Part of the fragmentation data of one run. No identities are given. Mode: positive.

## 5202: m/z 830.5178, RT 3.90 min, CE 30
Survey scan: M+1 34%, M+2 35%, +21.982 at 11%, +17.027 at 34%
strong (>30%): 184.073
weak (<5%): 185.077

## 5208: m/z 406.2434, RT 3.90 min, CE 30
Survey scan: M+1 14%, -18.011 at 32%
strong (>30%): 65.970 95.086 97.065 127.016 133.847 238.018 395.210

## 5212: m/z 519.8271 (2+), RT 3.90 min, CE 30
strong (>30%): 112.784 123.041 123.117 191.128 202.107 216.124 258.170 284.684 391.745 412.769 519.829

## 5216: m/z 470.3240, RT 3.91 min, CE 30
strong (>30%): 123.117 299.258
medium (5-30%): 88.112 149.060 289.874 366.378 435.078

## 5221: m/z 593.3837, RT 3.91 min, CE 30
strong (>30%): 184.073 327.289 435.347
medium (5-30%): 69.052 96.068 102.091 202.108

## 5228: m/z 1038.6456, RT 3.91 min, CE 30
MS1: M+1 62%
strong (>30%): 166.159 184.073 216.122 258.169 285.181 782.477 1038.650
medium (5-30%): 159.066 202.108 575.429 623.425

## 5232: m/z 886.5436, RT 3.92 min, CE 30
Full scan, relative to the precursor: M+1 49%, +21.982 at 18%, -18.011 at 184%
strong (>30%): 184.073
weak (<5%): 185.077

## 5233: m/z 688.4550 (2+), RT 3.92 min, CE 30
strong (>30%): 184.073
medium (5-30%): 688.451
weak (<5%): 185.077

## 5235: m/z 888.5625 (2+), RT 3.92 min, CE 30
strong (>30%): 184.073 888.569
medium (5-30%): 184.169 216.122
weak (<5%): 185.077 202.108 285.183 385.271 697.445 737.977 738.477 781.508 782.012 1478.946 1592.964 1593.968

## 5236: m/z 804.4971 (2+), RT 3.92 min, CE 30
strong (>30%): 184.073 804.496
medium (5-30%): 202.108 216.123 298.201 555.345 696.934 697.436 1309.798 1310.795
weak (<5%): 166.159 185.077 217.126 260.148 284.187 285.182 306.697 413.757 485.286 499.301 555.842 581.381 596.389 596.889 621.419 743.430 1026.623 1027.614

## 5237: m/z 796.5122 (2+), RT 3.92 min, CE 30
strong (>30%): 184.073
medium (5-30%): 185.078 216.122 246.134
weak (<5%): 166.159 202.108 284.186 284.683 285.182 298.201 328.213 391.743 485.290 499.301 533.332 548.341 778.501 796.507 1012.586 1296.788

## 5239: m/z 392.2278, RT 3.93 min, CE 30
strong (>30%): 88.112 97.064 113.060 125.097 149.024 150.027 184.074
medium (5-30%): 101.059 306.164

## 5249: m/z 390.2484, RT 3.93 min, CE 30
strong (>30%): 70.954 88.112 111.116 149.023 184.073 222.885 279.327
medium (5-30%): 231.012

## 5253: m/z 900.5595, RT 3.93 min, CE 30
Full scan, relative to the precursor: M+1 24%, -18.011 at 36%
strong (>30%): 184.073
weak (<5%): 125.000 185.077 717.468

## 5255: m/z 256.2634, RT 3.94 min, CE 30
strong (>30%): 256.263
medium (5-30%): 62.644 66.406 72.459 75.260 99.756 101.882

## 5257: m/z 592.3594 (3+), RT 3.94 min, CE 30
strong (>30%): 184.073
medium (5-30%): 162.334 194.165 202.108 216.124 219.899 350.366 356.741 439.343 451.341 452.353 485.285 492.656 521.679 555.348 559.351 881.438 1721.663 1723.200
weak (<5%): 176.917

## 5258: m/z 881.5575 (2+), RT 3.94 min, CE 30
strong (>30%): 184.073
medium (5-30%): 185.076 698.459 822.462 881.560
weak (<5%): 184.169 246.135 255.985 364.702 394.173 432.807 619.406 697.454 742.144

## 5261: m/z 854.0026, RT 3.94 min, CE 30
strong (>30%): 184.073
medium (5-30%): 123.116 185.077 216.123
weak (<5%): 125.000 166.159 202.107 285.181 298.201 854.003

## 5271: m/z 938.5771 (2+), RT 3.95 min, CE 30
strong (>30%): 184.073 216.123 938.576
medium (5-30%): 166.160 184.169 202.108 284.183 285.181 298.202 385.270 485.285 499.302 548.336 567.352 568.365 617.906 618.402 639.892 730.970 746.940 787.972 788.485 831.516 832.018 889.031 1151.729 1409.794 1578.950

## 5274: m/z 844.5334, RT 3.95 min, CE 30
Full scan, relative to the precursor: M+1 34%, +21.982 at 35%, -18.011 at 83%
strong (>30%): 184.073
weak (<5%): 104.107 124.999 185.077 661.440 844.538

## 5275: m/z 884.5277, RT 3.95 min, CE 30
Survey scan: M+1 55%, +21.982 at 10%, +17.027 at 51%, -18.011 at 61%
strong (>30%): 184.073
weak (<5%): 104.107 125.000 185.077

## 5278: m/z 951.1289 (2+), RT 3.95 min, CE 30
strong (>30%): 951.129
medium (5-30%): 166.158 184.073 184.170 202.108 285.182 302.196 385.270 467.352 517.354 618.409 658.942 659.447 668.447 759.494 759.996 800.533 801.038 801.537 860.046 952.633 1151.724 1152.737 1434.910 1435.923 1718.133 1719.101 1720.097

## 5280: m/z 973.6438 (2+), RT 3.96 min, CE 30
strong (>30%): 184.169 973.644
medium (5-30%): 166.159 184.072 202.107 285.181 385.267 639.922 680.951 782.009 822.543 823.047 923.583 1479.927 1762.111 1763.093
weak (<5%): 302.193 467.346 485.287 668.456 681.460 781.520 823.549 923.095 924.098 1297.945 1478.929 1764.107

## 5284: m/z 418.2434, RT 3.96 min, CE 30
strong (>30%): 88.112 99.043 152.036 184.073 199.771 207.003

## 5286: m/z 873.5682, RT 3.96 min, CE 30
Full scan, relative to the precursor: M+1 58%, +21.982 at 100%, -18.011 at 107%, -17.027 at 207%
strong (>30%): 184.073
medium (5-30%): 185.077
weak (<5%): 873.558

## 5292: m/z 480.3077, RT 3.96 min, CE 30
strong (>30%): 339.290
medium (5-30%): 133.936 192.769 362.324 457.500

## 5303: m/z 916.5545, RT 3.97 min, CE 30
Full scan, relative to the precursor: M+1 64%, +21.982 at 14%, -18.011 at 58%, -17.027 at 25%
strong (>30%): 184.073

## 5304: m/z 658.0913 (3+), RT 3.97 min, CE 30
strong (>30%): 202.107 216.123 312.715 658.092
medium (5-30%): 166.159 184.073 284.185 284.683 285.182 298.201 313.215 325.722 341.243 391.743 454.305 485.283 491.990 517.391 533.336 541.352 574.376 586.386 586.716 587.052 768.468 824.528 837.525 838.031

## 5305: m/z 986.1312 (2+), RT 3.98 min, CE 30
strong (>30%): 986.132
medium (5-30%): 166.159 202.107 216.123 284.185 285.182 298.201 312.714 341.243 367.260 423.322 454.303 485.285 499.302 581.386 595.893 624.419 706.500 715.959 778.519 824.523 857.559 1107.701 1265.760 1390.881 1391.881 1674.077 1675.058

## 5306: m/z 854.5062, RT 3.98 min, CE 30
strong (>30%): 184.073
medium (5-30%): 216.123
weak (<5%): 123.117 125.000 166.159 185.077 202.107 285.181

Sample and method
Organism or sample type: Caenorhabditis elegans
Mass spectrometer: Thermo Orbitrap ID-X Tribrid
Sample: time: day 1 adult; material: whole worms (day 1 adults); medium: NGM plates with OP50, 51 mM NaCl; method: positive mode lipidomics, C18; genotype: osm-8(dr170) ptr-23(dr180) double mutant; sample source: C.Elegans tissue
Data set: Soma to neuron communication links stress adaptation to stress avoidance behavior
